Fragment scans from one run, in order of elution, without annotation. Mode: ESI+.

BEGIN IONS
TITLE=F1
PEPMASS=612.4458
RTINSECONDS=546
612.4451 100
133.0835 17
177.1118 7
415.2505 6
471.2234 6
183.2138 5
597.4587 4
END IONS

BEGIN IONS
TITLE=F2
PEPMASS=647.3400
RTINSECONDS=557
647.3408 100
527.3943 5
END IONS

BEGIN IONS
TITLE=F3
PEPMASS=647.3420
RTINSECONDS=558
647.3424 100
528.4048 3
527.4004 3
END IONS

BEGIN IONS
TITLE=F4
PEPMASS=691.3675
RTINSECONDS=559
691.3687 100
571.4169 3
590.4398 3
572.4265 2
591.4417 2
589.4296 2
END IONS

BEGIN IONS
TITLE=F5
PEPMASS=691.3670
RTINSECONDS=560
691.3665 100
571.4105 7
572.4229 2
END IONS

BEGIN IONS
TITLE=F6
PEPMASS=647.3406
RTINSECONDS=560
647.3403 100
527.3920 6
567.3829 4
END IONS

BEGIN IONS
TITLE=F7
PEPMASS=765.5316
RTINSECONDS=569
765.5326 100
177.1158 5
END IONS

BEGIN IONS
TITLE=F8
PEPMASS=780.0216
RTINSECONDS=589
177.1103 100
133.0860 90
144.0774 54
166.0913 49
377.2135 44
188.1046 30
221.1398 27
780.0300 22
421.2404 19
289.1584 17
313.3021 17
175.0954 17
210.1150 17
161.1176 16
378.2129 16
155.0920 16
333.1946 15
371.2442 15
300.2233 15
102.0651 15
232.1281 15
131.0683 14
595.3179 14
146.0944 14
429.2816 14
471.3250 14
507.2736 13
117.0912 13
END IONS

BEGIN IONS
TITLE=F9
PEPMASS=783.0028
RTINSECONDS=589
783.0016 100
166.0901 9
144.0769 7
188.1024 7
377.2189 7
133.0857 7
177.1128 6
780.5015 4
421.2463 4
254.1358 4
333.1894 4
419.2192 4
529.3749 3
781.0123 3
232.1247 3
210.1149 3
289.1620 3
END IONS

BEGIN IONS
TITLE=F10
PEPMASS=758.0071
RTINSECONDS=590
133.0855 100
144.0771 100
177.1117 66
221.1395 41
166.0886 39
210.1143 31
377.2129 30
333.1851 30
188.1035 24
419.2298 21
175.0973 19
265.1652 18
758.0129 16
254.1420 15
102.0659 15
232.1286 13
178.1147 13
313.3093 12
745.4184 11
243.1153 11
309.1950 11
276.1525 10
525.3024 10
421.2353 10
455.3329 10
463.2547 10
479.2491 9
END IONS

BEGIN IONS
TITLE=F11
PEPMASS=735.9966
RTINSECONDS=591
177.1114 100
133.0850 91
144.0766 73
188.0995 24
221.1389 24
166.0897 23
377.2137 23
421.2405 23
333.1873 21
155.0978 21
254.1405 17
210.1133 16
102.0649 16
199.0943 16
232.1273 16
265.1635 16
485.3464 14
225.2573 12
289.1620 12
422.2457 12
243.1161 12
435.2195 12
179.1212 11
134.0892 11
300.7391 11
487.3283 11
499.3614 11
124.0787 11
END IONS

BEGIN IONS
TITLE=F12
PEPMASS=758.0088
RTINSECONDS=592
133.0846 100
177.1120 79
144.0772 61
166.0910 52
188.1023 36
333.1906 28
221.1384 26
377.2150 25
210.1109 18
357.3339 18
243.1158 17
END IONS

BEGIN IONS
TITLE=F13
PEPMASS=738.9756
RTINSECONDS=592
738.9738 100
144.0779 8
166.0897 6
377.2153 5
133.0844 5
177.1104 3
188.1030 3
457.3139 3
421.2443 3
333.1889 3
463.2449 2
736.4831 2
378.2148 2
210.1175 2
219.1246 2
221.1401 2
472.3322 2
134.0943 2
322.2317 2
END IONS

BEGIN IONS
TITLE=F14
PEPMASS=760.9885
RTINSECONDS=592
760.9874 100
144.0743 18
177.1103 11
166.0853 10
188.1030 8
377.2116 8
133.0839 8
END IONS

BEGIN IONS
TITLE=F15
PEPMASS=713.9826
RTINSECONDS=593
133.0851 100
177.1125 98
166.0881 57
210.1151 46
188.1024 43
144.0761 43
377.2123 36
333.1935 34
221.1385 22
124.0795 22
199.1287 18
178.1151 16
443.3099 16
419.2181 16
289.1600 16
232.1287 15
117.0917 15
146.0923 15
421.2437 14
175.0974 14
313.3100 14
507.2664 13
683.3824 13
357.3379 13
309.1936 13
225.2588 12
427.2951 12
331.1740 12
END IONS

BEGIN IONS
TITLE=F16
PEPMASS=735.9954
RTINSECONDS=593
177.1109 100
133.0845 59
144.0768 54
166.0896 47
210.1160 43
421.2412 32
188.1030 29
300.2282 27
377.2142 27
276.1521 21
289.1626 21
333.1895 20
378.2147 20
124.0861 19
254.1409 18
221.1389 18
457.3069 17
178.1171 16
131.0714 16
734.4287 16
265.1675 15
102.0679 15
232.1307 14
611.3192 14
422.2461 13
441.3132 13
419.2344 13
269.2897 13
END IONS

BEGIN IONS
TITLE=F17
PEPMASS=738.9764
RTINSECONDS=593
738.9734 100
188.1025 7
166.0902 7
177.1097 7
377.2171 6
144.0795 4
421.2387 4
210.1153 4
333.1913 3
735.5303 3
394.2001 3
289.1575 3
473.3140 3
END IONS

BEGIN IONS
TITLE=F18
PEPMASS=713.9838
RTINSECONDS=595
133.0856 100
177.1132 49
144.0752 44
221.1378 31
166.0889 30
377.2122 30
188.1035 26
210.1136 25
333.1876 19
178.1175 18
289.1577 18
300.2231 16
117.0915 15
134.0857 13
419.2206 12
499.3670 12
265.1638 12
421.2455 12
427.3037 11
375.2015 11
378.2161 11
232.1285 10
175.0961 10
486.3607 10
441.3152 9
124.0819 9
457.3090 9
END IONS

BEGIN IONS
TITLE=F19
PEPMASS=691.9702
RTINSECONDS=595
177.1122 100
144.0753 88
133.0859 87
333.1860 59
221.1385 55
166.0880 54
377.2162 47
188.1002 41
178.1110 22
334.1888 22
421.2434 22
265.1659 21
289.1638 21
378.2183 19
399.2644 18
134.0882 16
225.2538 16
313.3071 16
419.2314 15
349.1899 15
375.1956 15
683.3758 14
232.1279 14
155.0982 14
457.3128 14
639.3653 14
102.0659 13
END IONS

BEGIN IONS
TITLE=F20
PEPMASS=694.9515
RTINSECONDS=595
694.9506 100
133.0854 8
144.0771 6
177.1124 5
166.0887 5
333.1876 4
188.1006 3
377.2154 3
232.1278 3
691.4973 3
692.4942 3
465.2658 2
421.2469 2
551.3039 2
443.2925 2
523.2831 2
210.1126 2
419.2278 2
378.2165 2
501.3265 1
399.2766 1
441.3164 1
131.0721 1
102.0658 1
657.3808 1
178.1188 1
134.0898 1
613.3325 1
END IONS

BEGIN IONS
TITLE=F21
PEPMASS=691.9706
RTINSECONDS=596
133.0860 100
144.0766 81
177.1111 61
221.1394 32
377.2146 30
166.0900 22
188.0993 22
421.2441 21
419.2270 20
333.1884 19
457.3118 19
134.0875 15
471.3200 15
289.1609 15
178.1143 14
146.0963 13
131.0743 13
441.3174 13
322.2407 12
683.3782 12
175.0952 11
210.1165 11
479.2513 11
243.1162 11
427.3039 11
288.1466 10
507.2733 10
END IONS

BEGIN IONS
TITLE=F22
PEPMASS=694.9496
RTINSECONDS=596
694.9491 100
133.0862 11
177.1118 8
166.0897 8
144.0759 7
289.1623 5
692.4985 5
421.2454 5
188.1041 4
377.2147 4
691.5043 4
691.9609 3
210.1192 3
322.2394 2
221.1369 2
300.2372 2
375.1976 2
457.3159 2
END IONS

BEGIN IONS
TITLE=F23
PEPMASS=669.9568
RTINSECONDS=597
133.0862 100
177.1130 86
166.0894 85
188.1021 43
377.2154 42
144.0755 41
333.1899 37
221.1382 36
419.2262 32
289.1624 22
155.0941 19
313.3088 17
375.1999 16
385.2554 16
657.3673 15
421.2442 15
300.2250 15
658.3748 14
124.0801 14
399.2684 14
210.1171 14
243.1466 14
413.2906 13
443.3070 13
639.3632 13
569.3138 12
END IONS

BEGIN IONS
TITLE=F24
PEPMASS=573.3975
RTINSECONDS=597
573.3958 100
571.3798 6
END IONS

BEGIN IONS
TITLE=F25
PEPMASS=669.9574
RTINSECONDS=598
133.0848 100
177.1122 65
166.0888 60
421.2402 51
377.2140 45
144.0764 42
188.1031 39
221.1366 39
134.0895 27
333.1883 26
155.0960 20
485.3399 20
117.0919 19
232.1314 19
419.2335 19
289.1600 18
463.2416 17
465.2640 15
276.1553 13
499.3550 13
595.3133 13
122.0667 13
375.2026 12
443.3033 12
210.1145 12
378.2156 12
END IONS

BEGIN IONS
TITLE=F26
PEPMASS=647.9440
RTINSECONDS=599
133.0862 100
377.2151 90
177.1127 89
166.0881 73
144.0772 62
333.1895 51
421.2385 37
188.1021 34
102.0661 26
289.1584 25
455.3342 21
210.1183 21
155.0987 20
471.3270 20
419.2252 19
117.0921 19
443.2994 19
265.1606 19
334.1897 18
134.0902 17
427.3083 17
221.1393 16
END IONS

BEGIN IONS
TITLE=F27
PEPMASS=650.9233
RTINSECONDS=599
650.9232 100
177.1105 7
144.0760 6
648.4676 6
647.4641 5
333.1902 5
221.1424 4
133.0852 4
166.0880 4
421.2387 3
377.2164 3
471.3308 2
283.1767 2
375.1988 2
378.2147 1
210.1148 1
357.3354 1
613.3472 1
END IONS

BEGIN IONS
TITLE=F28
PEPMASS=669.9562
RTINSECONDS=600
283.2608 100
133.0845 92
144.0768 70
221.1400 48
421.2352 43
166.0905 39
177.1115 35
232.1324 30
377.2139 25
628.4002 23
END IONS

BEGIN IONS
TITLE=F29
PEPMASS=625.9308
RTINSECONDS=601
133.0859 100
166.0904 91
177.1127 64
144.0765 63
421.2374 34
377.2147 32
188.1034 21
117.0915 20
333.1923 19
210.1154 18
102.0680 17
221.1357 15
254.1430 14
232.1270 13
472.3183 13
89.0561 13
289.1624 12
465.2660 12
375.1995 12
199.0938 12
199.1208 11
287.1453 10
457.3142 10
455.3373 10
155.1005 10
178.1155 10
END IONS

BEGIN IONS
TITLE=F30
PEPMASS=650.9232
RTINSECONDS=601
650.9244 100
648.4720 42
647.4706 41
177.1098 9
133.0858 7
333.1944 7
377.2125 6
188.1024 5
289.1642 5
166.0937 5
144.0775 5
421.2488 4
END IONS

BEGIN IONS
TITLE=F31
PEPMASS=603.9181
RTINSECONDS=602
177.1126 100
133.0857 85
144.0762 79
166.0890 55
377.2145 55
333.1929 49
421.2370 35
419.2290 26
265.1627 25
178.1127 24
210.1121 23
463.2555 21
435.2249 19
102.0681 18
399.2657 17
221.1407 16
331.1761 15
457.3133 15
349.1786 14
375.1889 14
155.1008 14
188.1000 14
501.3340 14
436.2174 14
413.2827 13
287.1440 13
END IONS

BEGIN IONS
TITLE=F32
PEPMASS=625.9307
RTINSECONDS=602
133.0845 100
283.2649 93
144.0755 67
377.2132 54
177.1122 50
421.2433 35
284.2693 28
188.1036 28
166.0901 23
375.2060 23
333.1857 21
178.1148 19
221.1431 17
471.3229 17
131.0698 17
111.1171 15
465.2745 14
END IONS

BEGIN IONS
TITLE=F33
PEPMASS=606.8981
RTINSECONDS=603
606.8961 100
604.4479 19
603.4443 11
133.0869 8
177.1123 5
144.0764 5
377.2135 4
333.1893 4
166.0879 3
421.2404 3
485.3419 3
455.3301 2
378.2224 2
199.0908 2
595.3359 2
456.3401 2
487.3264 2
END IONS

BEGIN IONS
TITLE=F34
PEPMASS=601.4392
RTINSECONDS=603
133.0852 100
177.1120 91
166.0874 46
144.0758 37
333.1868 34
221.1385 26
377.2174 23
188.1022 22
289.1594 17
421.2424 16
441.3182 16
265.1656 14
582.4617 14
283.1742 13
569.3170 13
124.0809 12
210.1146 12
131.0725 12
371.2286 11
485.3502 11
134.0899 11
END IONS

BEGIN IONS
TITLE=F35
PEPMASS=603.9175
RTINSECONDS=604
177.1101 100
133.0856 69
188.1032 26
144.0755 24
333.1873 22
377.2164 20
166.0898 16
178.1190 15
117.0935 14
443.2980 14
569.3158 13
289.1622 12
146.0915 12
501.3469 12
419.2230 12
499.3640 12
155.0998 11
485.3462 10
199.0927 10
134.0915 10
END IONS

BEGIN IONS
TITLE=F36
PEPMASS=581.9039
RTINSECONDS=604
133.0852 100
177.1115 92
144.0754 60
166.0899 59
283.2624 44
377.2142 37
221.1402 35
333.1879 33
289.1607 28
124.0789 28
188.1041 23
569.3138 22
421.2371 22
471.3247 20
567.2968 19
441.3121 18
102.0674 18
419.2279 18
457.3111 17
117.0892 17
458.3098 16
113.1331 16
525.2795 15
END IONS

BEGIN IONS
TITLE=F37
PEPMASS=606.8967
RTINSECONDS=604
604.4478 100
606.8960 69
603.4435 66
166.0894 6
177.1124 5
144.0791 4
133.0870 4
334.1957 3
210.1174 3
603.5459 3
188.1052 3
333.1879 3
END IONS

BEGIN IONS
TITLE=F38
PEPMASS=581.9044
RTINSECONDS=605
133.0860 100
283.2625 51
177.1126 43
144.0756 42
377.2156 35
221.1381 28
333.1942 27
166.0889 24
421.2453 23
569.3105 16
188.1021 16
265.1667 14
199.0950 13
284.2651 13
525.2986 12
289.1689 11
178.1158 10
146.0915 10
313.3094 10
375.2071 9
261.1227 9
END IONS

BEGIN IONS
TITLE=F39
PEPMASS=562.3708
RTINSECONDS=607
559.4186 100
562.3700 96
560.4233 82
144.0766 6
177.1123 6
133.0853 6
333.1910 5
377.2148 4
END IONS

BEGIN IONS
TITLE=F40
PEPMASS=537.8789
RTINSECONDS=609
177.1113 100
133.0855 95
144.0759 77
166.0896 54
535.2675 47
333.1923 42
377.2130 40
536.2712 30
525.2924 26
419.2293 25
471.3307 22
221.1368 21
441.3262 20
188.1014 20
427.3090 20
134.0906 17
283.2622 15
195.1234 14
391.1947 14
429.2814 14
102.0646 14
421.2387 13
378.2097 13
178.1181 13
399.2719 13
309.1886 13
523.2772 13
199.0986 12
END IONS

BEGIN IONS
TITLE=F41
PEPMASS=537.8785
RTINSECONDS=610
535.2700 100
536.2749 59
476.2587 8
133.0855 7
177.1109 6
507.2743 4
144.0770 4
102.0694 4
463.2897 3
377.2176 3
283.2633 3
END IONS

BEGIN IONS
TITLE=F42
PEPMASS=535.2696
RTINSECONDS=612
535.2700 100
476.2564 6
447.2127 4
477.2643 4
463.2806 4
507.2677 3
END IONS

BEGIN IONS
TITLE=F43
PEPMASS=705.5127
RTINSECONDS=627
705.5120 100
705.4005 3
END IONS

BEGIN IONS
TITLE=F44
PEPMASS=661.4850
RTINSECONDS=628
661.4869 100
END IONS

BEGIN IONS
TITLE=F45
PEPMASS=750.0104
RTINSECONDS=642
133.0848 100
144.0771 58
177.1114 54
166.0892 46
221.1393 33
377.2200 31
188.1051 30
421.2450 26
102.0672 26
210.1150 25
124.0804 24
232.1266 23
336.2477 22
117.0869 20
639.3519 15
746.4310 15
161.1118 14
END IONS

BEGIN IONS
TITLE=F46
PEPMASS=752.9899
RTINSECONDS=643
752.9911 100
133.0863 9
177.1109 8
144.0770 5
377.2140 5
333.1870 4
166.0895 4
421.2372 4
221.1361 4
485.3384 3
188.1014 3
END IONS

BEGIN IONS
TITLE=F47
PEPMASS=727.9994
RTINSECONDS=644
177.1112 100
133.0848 72
166.0878 36
144.0772 35
333.1862 30
221.1391 21
155.0968 20
377.2154 20
210.1165 17
199.0943 15
232.1297 15
419.2143 15
222.1435 14
455.3346 14
102.0673 13
457.3198 13
127.1467 13
701.3975 12
309.1924 12
END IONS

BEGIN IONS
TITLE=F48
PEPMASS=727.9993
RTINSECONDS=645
144.0760 100
133.0860 95
177.1111 94
166.0893 74
188.1037 59
333.1915 53
377.2147 52
124.0794 33
210.1155 33
419.2273 27
421.2420 26
232.1288 25
336.2572 23
END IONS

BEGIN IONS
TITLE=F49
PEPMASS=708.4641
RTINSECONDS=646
708.4640 100
177.1132 11
133.0845 8
166.0890 7
144.0743 5
377.2174 5
333.1909 4
188.1023 3
210.1176 3
221.1367 3
254.1394 3
706.4841 2
178.1158 2
465.2628 2
421.2447 2
513.3753 2
471.3302 2
463.2560 2
336.2537 2
515.3527 2
427.3064 2
441.3121 2
END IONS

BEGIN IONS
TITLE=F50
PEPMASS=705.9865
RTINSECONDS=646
133.0854 100
177.1135 97
166.0887 64
144.0764 61
188.1041 32
221.1389 28
421.2404 27
254.1385 20
377.2145 20
134.0898 19
289.1608 19
333.1953 15
471.3296 14
465.2641 14
399.2710 13
210.1149 12
701.3867 12
334.1973 12
178.1129 11
265.1607 11
232.1277 11
469.3648 11
702.3995 11
513.3685 11
END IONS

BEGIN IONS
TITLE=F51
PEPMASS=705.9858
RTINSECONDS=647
133.0864 100
144.0764 62
166.0883 52
188.1041 52
177.1106 48
377.2140 42
210.1166 41
421.2405 37
333.1903 32
515.3515 20
701.3965 16
117.0896 16
221.1375 14
331.1714 14
513.3825 12
111.1157 12
697.4564 12
487.3163 12
471.3320 11
428.3051 11
175.0951 10
265.1663 10
336.2574 10
END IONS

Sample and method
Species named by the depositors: Homo sapiens
Acquired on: maXis
Health: no asthma
Material: child mattress dust
Project: Mattress Dust
MassIVE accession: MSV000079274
